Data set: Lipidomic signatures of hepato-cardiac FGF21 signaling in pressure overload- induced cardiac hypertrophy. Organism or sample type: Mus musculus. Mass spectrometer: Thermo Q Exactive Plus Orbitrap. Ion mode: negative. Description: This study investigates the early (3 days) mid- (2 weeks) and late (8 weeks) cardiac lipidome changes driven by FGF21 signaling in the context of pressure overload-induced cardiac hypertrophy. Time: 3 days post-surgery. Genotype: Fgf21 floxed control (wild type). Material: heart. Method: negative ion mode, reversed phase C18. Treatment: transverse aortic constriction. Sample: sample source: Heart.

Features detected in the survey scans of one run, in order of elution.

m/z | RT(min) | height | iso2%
1435.9658 | 15.37 | 2.4e5 | 41
218.9879 | 15.39 | 9.9e4 | -
431.0163 | 15.39 | 6.3e4 | -
805.6245 | 15.40 | 5.9e4 | -
481.3327 | 15.41 | 8.1e4 | -
308.9981 | 15.41 | 7.5e4 | -
244.9852 | 15.41 | 6.2e4 | -
305.0232 | 15.41 | 6.1e4 | -
262.9951 | 15.41 | 6.0e4 | -
212.9102 | 15.42 | 1.1e5 | -
297.1628 | 15.42 | 6.7e4 | -
383.0155 | 15.42 | 6.0e4 | -
1461.9809 | 15.43 | 1.3e5 | 46
391.0020 | 15.43 | 8.0e4 | -
198.8636 | 15.43 | 7.9e4 | -
234.8196 | 15.43 | 6.6e4 | -
415.0216 | 15.43 | 6.4e4 | -
481.0130 | 15.43 | 6.0e4 | -
259.0011 | 15.44 | 1.2e5 | -
218.9879 | 15.44 | 1.0e5 | -
212.9974 | 15.44 | 7.1e4 | -
419.0330 | 15.44 | 6.9e4 | -
258.9009 | 15.46 | 2.3e5 | -
473.2829 | 15.46 | 1.5e5 | -
201.8582 | 15.46 | 1.5e5 | -
373.0111 | 15.46 | 1.1e5 | -
186.9978 | 15.47 | 7.4e4 | -
333.0186 | 15.48 | 6.7e4 | -
477.0181 | 15.48 | 6.4e4 | -
371.0154 | 15.48 | 6.0e4 | -
711.4796 | 15.50 | 1.2e5 | -
724.6832 | 15.50 | 7.2e4 | -
1481.9839 | 15.51 | 8.4e4 | -
1213.8665 | 15.51 | 6.7e4 | -
459.3275 | 15.51 | 5.9e4 | -
1455.9660 | 15.52 | 1.5e5 | 62
711.9812 | 15.53 | 1.1e5 | -
1482.9876 | 15.54 | 8.4e4 | -
920.7724 | 15.54 | 7.7e4 | -
1478.4389 | 15.54 | 7.1e4 | -
